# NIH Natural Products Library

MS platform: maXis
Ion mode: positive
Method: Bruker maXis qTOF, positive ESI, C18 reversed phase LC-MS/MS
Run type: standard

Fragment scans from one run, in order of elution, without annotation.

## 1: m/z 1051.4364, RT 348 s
mass/charge	rel. int.
107.9660	7
154.0943	6
158.9621	8
187.0573	9
226.9572	6
256.2110	7
288.9266	6
349.7984	11
360.2156	11
369.2045	6
438.1525	8
455.2468	9
465.1649	7
474.1796	7
493.2549	6
526.4887	8
537.3941	100
537.4662	9
538.0320	8
538.3968	46
539.3936	6
588.0652	6
619.0577	6
676.8538	7
684.7524	7
758.6467	9
781.9677	6
852.7702	8

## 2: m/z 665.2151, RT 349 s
mass/charge	rel. int.
121.0763	35
264.1854	29
283.1487	29
284.1552	27
293.9040	26
306.0997	38
337.1984	39
344.9280	36
357.1511	33
360.1801	42
372.8234	24
380.9411	29
395.0973	41
399.2581	24
402.1922	100
402.3261	29
403.1877	60
459.1833	23
513.1887	33
514.4384	23
519.8287	24
537.3536	26
537.3859	33
537.4736	21
539.3901	21
631.4895	25
660.0176	21
662.3615	26

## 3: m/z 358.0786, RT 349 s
mass/charge	rel. int.
175.0565	5
184.0725	7
189.0778	7
190.0881	7
198.0882	6
212.0691	7
213.0797	8
214.0877	15
215.1005	5
226.0848	15
227.0934	34
228.1009	28
229.1079	5
230.0976	5
239.0905	8
240.0996	22
241.1056	11
242.0797	5
242.1172	6
254.1174	57
255.1233	5
268.1010	7
268.1352	13
283.1558	9
284.1603	23
298.1782	100
299.1844	11
312.1601	14

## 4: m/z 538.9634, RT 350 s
mass/charge	rel. int.
159.9120	2
241.0768	3
242.0828	15
243.0827	4
277.0514	26
278.0533	14
279.0506	9
280.0524	5
294.8224	2
295.0630	33
296.0621	10
297.0595	15
305.0431	2
323.0592	4
369.2052	3
423.7866	2
424.0835	100
425.0850	40
425.1437	2
426.0808	42
426.9720	2
427.0818	12
428.0972	2
537.3925	9

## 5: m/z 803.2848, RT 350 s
mass/charge	rel. int.
139.1266	13
226.9480	17
281.2146	11
287.0350	14
289.1560	12
313.2090	14
314.8984	11
318.9305	12
341.8630	16
369.1928	14
370.2299	15
401.2857	15
402.1901	13
405.1372	11
460.4334	12
487.5602	15
514.9979	11
526.7944	11
537.3256	11
537.3927	100
538.3871	46
539.3868	18
541.1523	12
542.8992	11
557.2950	12
583.0706	13
657.0549	14
690.7334	13

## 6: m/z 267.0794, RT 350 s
mass/charge	rel. int.
98.9856	100
99.1198	13
122.1055	53
173.1336	16
179.0813	26
189.1645	29
198.0815	19
223.1264	23
225.2542	4
226.1243	24

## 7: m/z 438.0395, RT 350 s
mass/charge	rel. int.
115.0732	28
120.9865	6
121.0644	100
122.0660	27
137.0614	18
191.1818	30
204.0331	17
206.2037	3
217.0488	15
227.0950	23
232.0768	27
270.2332	23
272.9983	11
278.9097	19
283.0557	20
295.0650	15
298.0400	26
340.1613	22
373.1826	3
436.1631	14

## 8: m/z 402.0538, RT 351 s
mass/charge	rel. int.
184.0741	28
186.0547	22
190.0486	32
201.1511	21
212.0707	77
213.0785	41
214.0858	52
226.0861	36
227.0922	24
229.0718	54
230.0807	100
231.0846	23
233.1412	65
240.1019	19
243.0894	34
244.0947	41
256.0947	52
258.0750	28
258.1476	25
259.1521	19
270.1136	20
272.0923	23
283.1554	34
284.1634	96
300.1589	100
301.1613	46
328.1532	55
342.1709	65

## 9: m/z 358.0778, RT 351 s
mass/charge	rel. int.
143.0368	10
171.1111	9
172.1115	14
190.0853	16
198.1322	10
202.0852	16
212.0729	21
213.0773	36
214.0832	15
226.0835	31
227.0926	31
228.1019	12
229.1028	19
240.0977	24
240.1537	12
241.1071	18
242.1193	12
254.0749	11
254.1149	44
268.1373	15
269.1456	16
271.1211	12
283.1598	14
284.1623	40
297.3400	11
298.1805	100
299.1821	24
312.1577	27

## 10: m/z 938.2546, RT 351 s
mass/charge	rel. int.
107.9640	9
115.1182	9
226.0887	11
249.1653	8
288.9202	7
315.1993	8
335.2172	9
391.2185	12
402.7299	10
421.1856	11
422.2114	10
424.0773	9
425.1721	11
426.0685	9
435.1585	7
461.9640	11
475.3770	10
523.0471	11
531.8322	8
537.3947	100
538.3995	39
539.3928	31
541.3940	9
556.1125	7
583.1293	11
616.6788	7
732.0994	8
879.0842	8

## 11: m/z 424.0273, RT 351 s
mass/charge	rel. int.
115.9568	25
124.8948	40
172.0540	22
201.1440	26
219.0607	42
226.0903	100
248.0580	34
270.8852	26
277.0553	30
288.1730	43
332.7221	20
339.2265	26
422.2769	41

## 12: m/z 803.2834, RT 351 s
mass/charge	rel. int.
132.0703	25
169.1584	36
287.1030	36
288.9202	31
319.2225	34
329.8422	30
331.7498	26
339.1679	26
388.8012	29
439.2159	23
464.8607	22
465.0710	33
482.0976	26
489.0828	30
492.1775	26
503.0636	45
528.3084	32
537.2158	31
537.2850	33
537.3947	100
538.3962	44
539.3843	27
596.2509	35
694.1702	26
706.0347	32
716.1237	31
720.2894	22
739.4253	29

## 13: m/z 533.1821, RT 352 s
mass/charge	rel. int.
98.9872	100
116.0190	84
151.0290	65
165.0213	49
227.0864	71
234.9818	51
251.0953	69
273.1008	64
294.8536	51
294.8981	80
301.7318	62
344.2339	40
352.9999	65
357.1290	38
360.3445	18
362.8650	80
370.2114	76
393.2050	40
411.7344	62
437.2119	35
447.3620	35
451.3066	78
484.1348	62
492.0318	64
531.1989	47
531.3457	56

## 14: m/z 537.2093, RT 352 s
mass/charge	rel. int.
98.1061	10
125.9961	13
184.0916	11
218.2781	10
242.0820	15
243.2326	12
256.1860	9
276.9429	10
277.0531	31
279.0578	15
290.8927	10
295.0641	40
296.0634	10
297.0565	20
307.0447	12
320.2585	11
400.8433	11
401.6646	9
406.4293	9
424.0847	100
425.0897	24
426.0759	39
431.9183	9
433.9392	12
465.1960	10
483.4393	10
534.3495	24
535.3835	10

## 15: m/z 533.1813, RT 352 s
mass/charge	rel. int.
105.0067	65
128.9532	50
143.0179	100
144.0145	52
156.8965	60
185.7995	10
189.9131	10
232.0956	63
236.0052	67
251.1081	96
273.1142	94
291.0659	56
343.2637	85
357.1406	81
359.2010	77
369.2015	54
373.1163	75
400.7676	65
410.2540	46
418.1078	10
466.7770	69
467.0995	40
488.3441	75
523.0886	33

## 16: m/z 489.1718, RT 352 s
mass/charge	rel. int.
134.0679	41
143.0916	14
226.9487	34
244.8774	48
256.1128	54
297.0452	51
355.7991	48
365.1437	13
377.1909	53
383.1671	26
402.0595	38
402.1713	43
405.1423	13
405.2184	33
409.3434	24
419.1788	100
425.7403	37
434.6609	16
436.6632	24
437.1916	49
486.2791	39

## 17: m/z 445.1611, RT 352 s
mass/charge	rel. int.
113.0584	100
181.1171	65
224.9383	57
255.0914	45
274.0298	69
292.0276	61
300.1439	24
304.8759	55
323.2359	84
338.3385	10
342.3167	10
363.1915	90
377.2489	90
390.1764	78
411.1615	86
414.4045	35

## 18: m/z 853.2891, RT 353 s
mass/charge	rel. int.
108.9528	41
132.9846	82
135.0051	55
169.0340	40
234.9789	44
273.8976	53
288.9205	43
337.1031	100
338.1134	41
341.2019	34
343.1273	52
343.2268	46
366.9105	41
390.8489	49
412.2357	38
431.9432	54
445.0711	32
449.9677	40
451.9203	39
481.8827	48
537.3762	51
538.3997	67
539.4329	36
563.9694	34
629.1823	40
734.1911	33
767.0533	48
808.0066	39

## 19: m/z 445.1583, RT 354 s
mass/charge	rel. int.
132.9893	67
158.9601	73
217.0509	35
227.1018	65
269.9922	69
275.0288	69
281.9804	42
324.3213	33
328.2940	93
333.1658	44
365.1326	100
366.1297	45
383.1441	64
419.1792	31
436.9714	42
442.3591	65
443.2799	60
443.3265	80

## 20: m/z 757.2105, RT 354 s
mass/charge	rel. int.
153.9490	53
158.9626	86
171.0638	100
189.0421	57
241.9216	85
246.1094	95
262.9164	69
269.1360	59
298.9041	93
307.9035	79
315.2034	55
331.1707	79
367.1587	83
407.1522	53
419.8559	59
424.0299	90
469.0851	81
523.1482	55
536.5850	57
537.4106	78
540.4045	59
556.0057	60
604.8899	55
618.9259	62
650.7261	59
673.5873	71
694.7590	67
733.5502	83

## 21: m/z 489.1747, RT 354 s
mass/charge	rel. int.
107.9642	35
133.0559	34
247.2253	71
254.9962	46
256.0589	57
311.8731	54
312.1860	27
321.1284	53
339.0659	28
351.1334	35
357.1484	43
363.2146	45
365.1440	31
371.1777	40
390.1767	40
390.4362	33
400.1148	39
400.9791	34
401.1722	30
401.2382	34
402.1677	38
404.1178	29
409.1949	47
419.1777	100
421.1619	49
431.0836	47
437.1837	46
446.1513	42

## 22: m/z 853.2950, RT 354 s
mass/charge	rel. int.
226.9489	67
230.8332	56
302.1716	63
335.9689	89
339.1502	50
357.1522	70
371.1700	91
391.3019	52
407.1841	59
455.3119	70
468.8523	59
536.1241	87
537.3968	63
538.4030	80
539.4010	100
551.1170	52
554.9128	59
581.8623	59
660.7868	85
688.3580	61
691.9134	98
752.0522	50
777.7896	59
784.6884	76
806.4184	59
807.9644	57
808.0016	85
815.9357	50

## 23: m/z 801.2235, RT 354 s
mass/charge	rel. int.
214.8982	42
226.9519	29
243.9504	44
252.8840	26
255.9251	27
286.1331	37
334.9227	28
348.9439	29
369.2018	25
373.9013	42
378.0383	55
385.1257	26
407.1763	29
410.9077	33
422.7932	31
477.9764	28
537.3915	100
537.4567	25
539.3871	38
573.7819	23
591.0729	38
597.1076	28
605.1396	25
611.9296	25
634.4106	40
708.0259	24
797.5413	26
798.9808	37

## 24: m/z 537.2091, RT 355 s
mass/charge	rel. int.
155.0697	44
160.9859	61
189.9243	46
192.0283	55
213.1890	51
216.9739	52
243.1274	44
252.0270	59
263.0294	42
269.2112	72
297.0524	56
308.0363	45
349.7996	42
366.9261	42
371.1544	52
382.3654	46
392.8626	52
401.2104	51
418.2466	51
424.0887	100
425.0935	52
434.1429	61
435.2342	49
450.1751	80
478.8820	49
513.2850	66
534.6414	74
534.7380	51

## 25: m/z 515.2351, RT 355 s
mass/charge	rel. int.
115.0191	16
133.0320	21
133.0651	23
143.0168	100
143.9048	16
144.0170	16
145.0124	19
161.0219	16
181.9432	11
195.0880	13
269.2112	15
344.9439	2
357.1447	11
371.1126	12
371.1529	15
372.1716	7
380.6510	7
406.1449	9
422.0651	11
453.2207	8
469.1498	13
473.2541	2
492.7571	7

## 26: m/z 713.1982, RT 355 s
mass/charge	rel. int.
188.0637	100
207.0728	83
217.7905	66
218.9316	53
245.1394	81
253.2038	58
259.1222	51
300.9205	63
302.9783	73
357.1937	59
371.1471	49
407.1818	100
409.1305	59
418.8289	54
456.2808	53
463.2625	66
466.2015	81
525.0529	83
535.9998	71
538.4082	54
578.9423	78
619.1638	53
642.3660	63
656.3179	63
676.7318	58
707.2319	53
710.1725	63
711.4301	53

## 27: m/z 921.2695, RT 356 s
mass/charge	rel. int.
175.9873	7
229.9179	8
247.9339	7
250.9066	6
295.1140	6
297.2823	8
299.9477	6
321.9422	8
324.9345	6
353.9886	7
385.9582	7
407.1825	100
408.1851	33
409.1836	31
409.2231	6
453.9478	12
515.9489	7
537.3944	53
538.3943	20
539.3889	8
539.4064	11
565.9624	16
677.9809	21
678.9650	7
789.9814	14
790.0539	8
791.0090	12
886.7859	6

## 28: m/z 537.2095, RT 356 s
mass/charge	rel. int.
162.9750	59
179.9620	63
181.0664	69
182.9056	61
196.0092	68
199.0863	81
206.8895	73
233.1644	75
250.1096	63
268.9075	66
277.0558	69
295.0730	56
309.8869	64
319.0916	61
330.0887	100
352.7277	71
369.1964	90
371.1519	64
408.6878	81
410.7787	56
411.2911	68
413.9149	76
426.0817	61
484.6527	93
491.3796	85
504.1723	58
506.7049	61
532.0857	69

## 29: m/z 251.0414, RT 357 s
mass/charge	rel. int.
105.0803	45
133.0643	100
173.9313	53
195.7697	5

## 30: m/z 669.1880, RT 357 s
mass/charge	rel. int.
107.9684	53
155.0747	48
155.0945	47
161.8919	55
171.0638	100
224.0797	46
227.1228	31
262.0959	59
303.1515	45
326.8387	29
329.2539	40
340.4160	30
347.0319	49
350.4066	48
357.1410	53
372.1524	42
373.7628	24
391.1839	25
392.3033	37
407.1723	39
435.8365	40
436.2230	60
465.1750	43
537.4022	36
540.1502	49
587.1553	30
613.2548	51
667.4662	39

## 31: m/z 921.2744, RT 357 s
mass/charge	rel. int.
107.9746	18
128.9602	25
133.9839	19
211.9412	20
291.9293	18
321.9265	21
341.9379	20
353.3560	19
358.2439	21
362.8961	20
389.9326	19
390.0392	19
390.2869	22
395.9614	20
407.1811	100
407.2687	18
408.1907	48
452.9326	18
483.1423	20
498.8728	21
537.3909	88
538.4005	78
543.9637	21
565.9565	27
677.9778	64
789.9809	81
790.9814	24
807.9979	29

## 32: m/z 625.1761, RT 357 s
mass/charge	rel. int.
155.0672	86
198.0430	100
201.0541	75
259.1158	54
271.1544	67
283.0778	57
286.9350	59
290.9338	71
325.8428	54
327.0871	60
332.1857	76
375.1996	62
379.1924	59
413.1540	56
461.2000	65
462.7742	67
488.8725	56
513.2490	57
537.3979	62
538.4216	54
545.0877	57
554.2801	59
566.2930	60
581.3200	68
584.3615	81
621.3943	60
621.4935	67
622.4221	62

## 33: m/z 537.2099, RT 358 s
mass/charge	rel. int.
130.0269	53
140.0253	60
158.0731	53
216.9865	54
237.9111	49
278.0573	50
287.1441	51
295.0491	44
323.1540	72
327.0656	69
331.1853	64
353.4272	47
357.8071	76
369.1995	100
395.4785	51
405.2750	46
407.1965	54
419.1752	60
424.1080	75
425.2195	54
430.2206	44
465.2481	57
467.4056	58
469.0723	61
510.6777	56
514.2776	47
534.3148	68
535.2972	64

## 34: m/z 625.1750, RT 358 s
mass/charge	rel. int.
121.0636	53
162.9395	88
170.0942	95
199.0892	88
215.0769	89
233.0915	72
243.1305	58
271.1905	79
287.1340	49
305.1752	67
308.0119	53
357.1636	72
361.8354	49
371.1601	100
373.1783	60
389.1633	49
436.2937	54
459.0484	58
499.2509	56
525.2719	54
537.3909	75
538.4078	56
554.3364	49
554.5754	61
567.2882	49
621.4589	60
622.4153	89
623.4453	53

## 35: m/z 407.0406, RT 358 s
mass/charge	rel. int.
117.0699	35
133.0674	100
174.0256	49
197.0640	39
202.1138	29
237.1657	32
286.1130	42
305.2065	29
309.0887	42
321.2035	30
344.0464	25
403.7099	37
404.2860	29
405.1469	27

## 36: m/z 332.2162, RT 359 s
mass/charge	rel. int.
105.0660	7
117.0806	23
119.0855	26
121.0657	27
123.0800	20
158.9500	30
159.0906	28
174.1281	27
189.0776	33
199.0553	39
236.9817	21
240.2662	100
241.2753	27
247.0313	25
253.0390	22
253.9326	26
259.2118	27
276.1554	36
284.1569	25
288.8767	4
310.6791	29
314.1865	31

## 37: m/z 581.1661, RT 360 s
mass/charge	rel. int.
122.0598	35
142.0675	77
200.1013	76
209.1226	48
215.0849	63
237.1349	52
240.9722	50
242.9325	37
242.9533	100
261.0962	52
287.1642	63
297.1723	53
345.0251	86
357.1521	19
371.1469	24
372.1753	42
386.8734	56
470.8323	74
472.1591	71
494.0611	77
519.1452	90
523.5578	50
528.3505	48
536.3590	21
546.6731	61
548.0933	56
550.0801	66
579.3156	42

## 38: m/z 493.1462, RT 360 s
mass/charge	rel. int.
142.0698	76
155.0672	57
156.0626	68
179.0367	60
186.9272	44
196.8655	61
203.0229	57
219.0493	53
233.8364	47
243.1304	67
259.1189	50
287.1406	50
328.0451	54
351.1333	49
357.1351	100
358.1609	56
359.1484	58
366.1334	47
371.1623	49
373.1204	75
373.1704	50
375.0528	62
381.1848	96
396.1514	56
401.1725	56
406.4937	47
419.1742	61
423.1573	62

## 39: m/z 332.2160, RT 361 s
mass/charge	rel. int.
104.8763	4
121.1555	12
143.0774	5
143.1464	3
145.8186	8
168.1038	14
219.0397	14
221.0539	15
227.0147	10
240.2681	100
242.1785	4
273.8087	12

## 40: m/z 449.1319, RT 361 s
mass/charge	rel. int.
127.0393	52
157.0858	52
158.9600	47
171.0640	45
190.0393	58
209.0103	42
237.0214	45
273.0057	40
302.0053	59
306.9332	45
315.7299	40
323.2538	53
367.0627	56
369.1557	45
384.1652	66
395.1180	41
397.0549	48
402.1754	42
403.1658	100
403.2000	45
405.1584	42
407.1639	49
410.1453	56
420.2023	58
423.1750	60
429.1837	51
440.7528	54
446.3234	51

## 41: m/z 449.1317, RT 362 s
mass/charge	rel. int.
112.1040	72
126.9743	70
142.0627	67
189.0337	77
193.0204	65
210.0071	58
229.0132	70
231.0659	65
252.0869	77
255.0120	95
257.0916	58
260.9932	68
316.1332	65
322.1669	65
337.1553	70
351.1369	74
365.1502	100
367.1584	63
369.1451	79
383.1315	61
384.1613	75
386.1768	75
405.1656	70
419.1750	70
420.1819	63
422.1220	65
438.1827	68
447.2952	89

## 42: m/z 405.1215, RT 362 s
mass/charge	rel. int.
109.1025	82
133.0617	95
151.0634	51
155.0770	87
173.0818	64
182.0773	62
185.0624	51
195.1129	76
199.0581	84
200.1350	67
212.1352	87
213.0813	85
214.0906	56
226.0741	85
230.0837	58
233.1399	49
282.1507	73
283.1479	65
283.2663	100
285.1520	82
304.6814	69
315.1785	73
329.1562	67
342.1680	65
343.1679	73
344.1715	56
386.9673	78
402.2007	67

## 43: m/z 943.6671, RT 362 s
mass/charge	rel. int.
123.9470	51
128.9578	46
158.9625	53
180.9404	47
240.9566	34
327.0040	45
354.0145	40
357.1407	28
362.9148	29
371.1634	100
389.1707	34
392.7045	53
409.9035	35
479.2040	26
535.2440	28
537.3180	33
537.4103	34
539.0725	42
565.1565	42
570.2162	41
572.0712	33
591.0532	28
636.2061	31
705.3219	31
706.3212	34
718.0380	34
719.3398	44
782.2702	33

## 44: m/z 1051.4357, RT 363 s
mass/charge	rel. int.
129.0527	2
219.0050	3
242.9596	2
353.9470	2
357.1933	2
372.1616	4
523.6578	2
537.1995	2
537.3936	100
538.2507	2
538.3948	26
539.3948	13
540.3971	6
609.5338	3
649.0361	2
892.0856	2

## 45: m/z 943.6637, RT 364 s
mass/charge	rel. int.
135.0074	37
158.9550	34
329.2356	27
343.1052	32
349.0031	32
371.1583	30
381.1984	34
390.1602	34
405.0863	37
420.1696	32
421.2366	35
422.2160	35
426.1676	29
429.0797	35
459.8414	39
537.3900	100
537.9178	33
538.3912	91
539.3817	57
545.2080	30
664.0544	26
719.4733	30
720.3490	38
724.2913	30
749.3306	26
753.2911	31
778.3117	30
801.3110	27

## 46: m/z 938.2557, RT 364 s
mass/charge	rel. int.
139.0683	5
146.9817	11
200.8197	4
221.0626	4
221.8031	4
263.1293	4
321.1352	11
321.1853	6
329.1128	4
371.1501	5
383.8648	6
419.4315	6
421.1330	6
421.2309	59
422.2345	20
424.1779	4
503.3633	4
515.9031	6
525.1710	4
530.6355	4
530.7501	5
537.3904	100
537.4661	5
537.7332	4
538.4026	15
539.4054	15
719.3131	5
917.2814	5

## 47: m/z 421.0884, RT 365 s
mass/charge	rel. int.
142.9178	27
146.9833	78
154.1093	43
184.9241	50
184.9864	51
192.0969	34
203.0453	41
203.1985	16
210.0184	49
215.0816	36
220.0546	43
221.0502	100
222.0549	71
242.9314	44
250.9503	47
271.1604	24
315.1781	21
321.1444	82
322.1440	36
333.1870	55
359.2572	30
392.9644	47
397.1695	31
419.1676	35

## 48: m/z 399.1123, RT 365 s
mass/charge	rel. int.
184.0747	37
186.0566	26
190.0524	23
201.1510	19
212.0707	51
213.0788	18
214.0863	55
225.0777	17
226.0861	27
230.0800	58
231.0831	22
233.1403	41
242.0800	16
244.0956	39
256.0976	38
268.1302	15
271.0819	19
272.0925	30
282.1477	25
283.1552	80
284.1627	52
298.1068	36
300.1611	100
316.1531	24
328.1534	49
342.1692	91
358.1243	23
360.1787	32

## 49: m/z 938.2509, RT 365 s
mass/charge	rel. int.
120.9605	4
129.9910	5
146.9768	4
175.0852	5
221.0588	8
293.7440	4
316.0020	4
321.1459	10
354.8946	5
371.1580	7
392.8658	4
402.8777	5
419.1794	7
420.1910	6
421.2288	61
422.1501	5
422.2351	22
424.1663	14
425.2350	4
426.4548	5
448.6806	4
502.4300	4
519.6252	4
537.3937	100
538.3964	22
539.3924	11
567.1495	4
730.4849	4

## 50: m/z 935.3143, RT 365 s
mass/charge	rel. int.
146.9831	5
164.9191	5
165.0776	6
203.0470	6
216.1454	6
321.0530	5
321.1408	8
322.1466	8
346.0235	6
401.8118	7
419.1790	17
420.1851	6
421.2293	58
422.2388	20
423.2363	6
424.1663	11
425.1693	6
465.0926	6
533.9180	6
536.4873	6
537.3940	100
537.5158	6
537.7281	5
538.3931	27
539.3765	8
539.4183	6
605.7996	5
743.0776	6

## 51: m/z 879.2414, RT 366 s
mass/charge	rel. int.
158.9624	12
242.7578	11
265.9518	18
294.0170	11
314.8743	16
326.3562	13
331.2498	14
333.6522	13
348.7648	11
348.7909	18
357.1508	15
365.0961	17
365.1337	100
366.1379	44
367.1390	19
385.1562	10
386.1803	16
403.1906	15
421.1530	13
447.3368	15
462.0372	11
488.4272	11
537.3972	98
538.3920	22
558.7535	12
568.1074	13
598.8295	12
812.3056	11
